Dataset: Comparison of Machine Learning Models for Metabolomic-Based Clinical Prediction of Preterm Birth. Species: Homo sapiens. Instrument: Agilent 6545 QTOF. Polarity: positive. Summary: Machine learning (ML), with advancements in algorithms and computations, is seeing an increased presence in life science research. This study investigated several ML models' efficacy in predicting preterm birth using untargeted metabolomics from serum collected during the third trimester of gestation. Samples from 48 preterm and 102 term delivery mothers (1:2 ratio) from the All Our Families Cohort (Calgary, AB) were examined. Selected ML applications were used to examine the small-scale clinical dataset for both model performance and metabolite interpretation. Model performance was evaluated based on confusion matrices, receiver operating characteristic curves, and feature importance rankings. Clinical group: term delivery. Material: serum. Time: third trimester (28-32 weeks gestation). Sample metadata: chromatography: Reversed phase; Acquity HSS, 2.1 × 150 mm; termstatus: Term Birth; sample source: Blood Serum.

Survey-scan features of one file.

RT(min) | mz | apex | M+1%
13.14 | 585.408 | 3.0e3 | 34
13.14 | 407.169 | 1.6e3 | -
13.14 | 607.390 | 8.7e2 | -
13.15 | 558.470 | 7.5e2 | -
13.16 | 586.502 | 8.7e2 | -
13.20 | 460.267 | 1.3e3 | 28
13.47 | 430.912 | 8.6e2 | -
13.50 | 612.181 | 1.0e3 | -
13.53 | 611.183 | 1.5e3 | -
13.58 | 610.182 | 2.5e3 | -
13.60 | 105.953 | 2.2e3 | -
13.78 | 145.985 | 8.6e2 | -
13.79 | 103.955 | 5.0e3 | -
14.01 | 633.148 | 9.3e2 | 64
14.06 | 365.134 | 1.8e3 | 25
14.10 | 423.250 | 5.0e3 | 25
14.10 | 617.473 | 1.0e3 | -
14.11 | 519.400 | 1.3e3 | 25
14.12 | 382.223 | 8.6e2 | -
14.21 | 396.346 | 1.1e3 | 29
14.21 | 441.403 | 1.0e3 | -
14.22 | 418.327 | 1.7e3 | 30
14.40 | 306.893 | 9.6e2 | -
14.42 | 413.264 | 9.8e2 | -
14.50 | 393.296 | 1.9e3 | 26
14.71 | 85.941 | 5.2e3 | -
14.71 | 115.964 | 5.0e3 | -
14.71 | 92.005 | 1.5e3 | -
14.71 | 144.962 | 9.5e2 | -
14.72 | 338.341 | 2.9e3 | 22
14.72 | 84.945 | 2.5e3 | -
14.72 | 244.884 | 1.2e3 | -
14.72 | 162.944 | 7.9e2 | -
14.72 | 285.911 | 1.1e3 | -
14.72 | 453.783 | 1.1e3 | -
14.73 | 126.967 | 5.3e3 | 15
14.73 | 138.980 | 1.9e3 | -
14.73 | 160.948 | 1.9e3 | -
14.73 | 125.972 | 1.3e3 | -
14.73 | 494.809 | 1.3e3 | -
14.73 | 141.983 | 3.0e3 | -
14.73 | 75.945 | 9.3e2 | -
14.74 | 114.956 | 5.5e3 | -
14.74 | 117.959 | 2.2e3 | -
14.74 | 57.934 | 1.3e3 | -
14.74 | 111.020 | 9.6e2 | -
14.74 | 302.896 | 9.0e2 | -
14.74 | 188.978 | 2.2e3 | -
14.74 | 87.936 | 2.1e3 | -
14.74 | 252.972 | 1.6e3 | -
14.75 | 70.991 | 5.6e3 | -
14.75 | 92.503 | 1.4e3 | -
14.75 | 78.999 | 1.1e3 | -
14.75 | 86.941 | 1.0e3 | -
14.75 | 101.964 | 4.3e3 | -
14.75 | 124.964 | 3.1e3 | -
14.75 | 116.951 | 2.1e3 | -
14.75 | 102.954 | 1.4e3 | -
14.75 | 147.952 | 1.2e3 | -
14.75 | 71.990 | 9.6e2 | -
14.75 | 70.495 | 8.0e2 | -
14.76 | 245.879 | 3.4e3 | -
14.76 | 203.970 | 2.9e3 | 12
14.76 | 91.008 | 2.2e3 | -
14.76 | 113.947 | 1.2e3 | -
14.77 | 296.293 | 1.0e3 | -
14.77 | 286.905 | 2.5e3 | -
14.77 | 74.937 | 8.8e2 | -
14.79 | 116.971 | 8.0e2 | -
14.79 | 396.345 | 8.5e2 | -
14.85 | 281.247 | 1.8e3 | -
14.85 | 619.489 | 1.4e3 | -
14.86 | 317.267 | 9.3e2 | -
14.87 | 684.200 | 9.6e2 | -
14.95 | 653.426 | 1.4e3 | -
15.05 | 90.507 | 3.3e3 | -
15.05 | 139.988 | 2.3e3 | -
15.05 | 104.107 | 9.3e2 | -
15.06 | 226.951 | 1.5e3 | -
16.46 | 122.053 | 4.3e3 | -
17.44 | 122.053 | 4.8e3 | -
18.17 | 118.122 | 8.8e2 | -
